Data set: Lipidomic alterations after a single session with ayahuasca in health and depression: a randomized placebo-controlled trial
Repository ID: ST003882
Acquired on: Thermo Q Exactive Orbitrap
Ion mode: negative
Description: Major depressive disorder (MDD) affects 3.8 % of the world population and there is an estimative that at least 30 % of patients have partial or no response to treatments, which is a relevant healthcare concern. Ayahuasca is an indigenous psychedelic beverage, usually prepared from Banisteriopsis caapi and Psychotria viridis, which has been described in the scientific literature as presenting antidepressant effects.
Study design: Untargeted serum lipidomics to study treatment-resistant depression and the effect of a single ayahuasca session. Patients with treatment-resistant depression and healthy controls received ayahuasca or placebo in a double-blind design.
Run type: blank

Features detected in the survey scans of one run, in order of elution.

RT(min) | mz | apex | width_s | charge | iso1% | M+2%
0.35 | 361.187 | 8.1e4 | 17 | - | - | -
0.35 | 254.949 | 6.6e4 | 9 | - | - | -
0.36 | 337.893 | 1.6e5 | 18 | - | - | -
0.36 | 598.821 | 1.5e5 | 18 | - | - | -
0.36 | 163.040 | 8.8e4 | 34 | - | - | -
0.36 | 183.005 | 8.2e4 | 9 | - | - | -
0.36 | 257.103 | 8.2e4 | 68 | - | - | -
0.37 | 408.933 | 1.3e5 | 18 | - | - | -
0.38 | 335.896 | 4.0e5 | 17 | - | - | -
0.38 | 412.825 | 2.3e5 | 26 | - | - | -
0.38 | 350.860 | 8.4e4 | 13 | - | - | -
0.38 | 387.202 | 8.1e4 | 24 | - | - | -
0.38 | 436.929 | 6.5e4 | 12 | - | - | -
0.38 | 305.160 | 6.5e4 | 7 | - | - | -
0.38 | 167.071 | 6.0e4 | 7 | - | - | -
0.39 | 330.956 | 3.7e5 | 25 | - | - | -
0.39 | 358.952 | 2.3e5 | 21 | - | - | -
0.39 | 490.851 | 2.2e5 | 14 | 1 | 28 | 67
0.39 | 512.838 | 1.8e5 | 27 | - | - | -
0.39 | 688.713 | 1.4e5 | 25 | 1 | 59 | 51
0.39 | 172.950 | 1.0e5 | 6 | - | - | -
0.39 | 227.129 | 9.9e4 | 26 | - | - | -
0.39 | 214.189 | 6.2e4 | 9 | - | - | -
0.41 | 426.853 | 3.2e5 | 18 | 1 | 33 | -
0.41 | 406.936 | 2.6e5 | 22 | - | - | -
0.41 | 237.950 | 2.2e5 | 19 | - | - | -
0.41 | 360.948 | 1.5e5 | 18 | - | - | -
0.41 | 519.240 | 1.5e5 | 27 | - | - | -
0.41 | 435.861 | 1.4e5 | 36 | - | - | -
0.41 | 350.873 | 1.1e5 | 15 | - | - | -
0.41 | 298.966 | 8.8e4 | 21 | - | - | -
0.41 | 484.913 | 8.2e4 | 9 | - | - | -
0.41 | 580.810 | 7.6e4 | 9 | - | - | -
0.41 | 521.237 | 6.8e4 | 10 | - | - | -
0.41 | 316.886 | 6.7e4 | 10 | - | - | -
0.41 | 203.093 | 6.1e4 | 20 | - | - | -
0.41 | 543.284 | 6.1e4 | 6 | - | - | -
0.42 | 315.935 | 1.3e5 | 18 | - | - | -
0.42 | 573.805 | 8.8e4 | 29 | - | - | -
0.42 | 149.061 | 7.0e4 | 9 | - | - | -
0.42 | 574.803 | 6.8e4 | 15 | - | - | -
0.42 | 231.051 | 6.0e4 | 6 | - | - | -
0.43 | 296.920 | 8.0e4 | 16 | - | - | -
0.44 | 236.953 | 2.8e5 | 23 | 1 | 20 | -
0.44 | 394.863 | 1.2e5 | 15 | - | - | -
0.44 | 529.852 | 1.1e5 | 15 | - | - | -
0.46 | 125.900 | 1.7e5 | 14 | - | - | -
0.46 | 376.944 | 1.6e5 | 20 | - | - | -
0.46 | 494.828 | 1.5e5 | 29 | - | - | -
0.46 | 552.766 | 1.3e5 | 17 | - | - | -
0.46 | 610.789 | 1.1e5 | 25 | - | - | -
0.46 | 259.155 | 7.1e4 | 12 | - | - | -
0.46 | 259.082 | 6.8e4 | 4 | - | - | -
0.46 | 269.176 | 6.6e4 | 7 | - | - | -
0.46 | 402.995 | 6.4e4 | 11 | - | - | -
0.47 | 547.863 | 2.2e5 | 15 | - | - | -
0.47 | 572.805 | 2.2e5 | 31 | - | - | -
0.47 | 175.954 | 7.5e4 | 18 | - | - | -
0.47 | 219.087 | 7.2e4 | 9 | - | - | -
0.47 | 333.155 | 6.6e4 | 13 | - | - | -
0.48 | 452.873 | 1.1e5 | 26 | - | - | -
0.48 | 255.124 | 8.3e4 | 37 | - | - | -
0.48 | 378.941 | 8.1e4 | 14 | - | - | -
0.48 | 414.821 | 7.2e4 | 6 | - | - | -
0.49 | 551.769 | 1.4e5 | 22 | - | - | -
0.49 | 127.076 | 8.4e4 | 84 | - | - | -
0.49 | 312.906 | 7.3e4 | 7 | 3 | 79 | -
0.49 | 472.842 | 6.4e4 | 12 | - | - | -
0.49 | 388.926 | 6.3e4 | 7 | - | - | -
0.50 | 628.746 | 2.8e5 | 28 | - | - | -
0.50 | 375.894 | 1.9e5 | 23 | - | - | -
0.50 | 548.862 | 7.6e4 | 12 | - | - | -
0.50 | 142.012 | 7.5e4 | 21 | - | - | -
0.50 | 310.956 | 6.9e4 | 15 | - | - | -
0.50 | 625.840 | 6.4e4 | 8 | - | - | -
0.50 | 131.061 | 6.3e4 | 8 | - | - | -
0.50 | 353.857 | 6.3e4 | 7 | - | - | -
0.52 | 451.875 | 2.5e5 | 11 | - | - | -
0.52 | 230.935 | 1.6e5 | 9 | - | - | -
0.52 | 125.900 | 1.4e5 | 16 | - | - | -
0.52 | 766.690 | 9.1e4 | 23 | - | - | -
0.52 | 550.860 | 8.9e4 | 26 | - | - | -
0.52 | 356.011 | 7.6e4 | 9 | - | - | -
0.52 | 353.949 | 7.4e4 | 18 | - | - | -
0.53 | 278.001 | 3.5e5 | 40 | - | - | -
0.54 | 385.971 | 1.7e5 | 23 | - | - | -
0.54 | 370.923 | 8.1e4 | 39 | - | - | -
0.54 | 229.108 | 7.6e4 | 13 | - | - | -
0.55 | 190.895 | 1.4e5 | 17 | - | - | -
0.55 | 172.966 | 1.2e5 | 23 | - | - | -
0.56 | 433.955 | 1.5e5 | 18 | 1 | 39 | -
0.56 | 453.872 | 9.2e4 | 15 | - | - | -
0.56 | 470.280 | 7.6e4 | 18 | - | - | -
0.58 | 307.993 | 3.1e5 | 20 | - | - | -
0.58 | 470.828 | 9.9e4 | 31 | - | - | -
0.59 | 546.259 | 1.6e5 | 19 | - | - | -
0.60 | 458.010 | 1.3e5 | 16 | - | - | -
0.60 | 452.072 | 8.8e4 | 18 | - | - | -
0.60 | 442.265 | 8.7e4 | 33 | - | - | -
0.60 | 489.248 | 7.1e4 | 14 | - | - | -
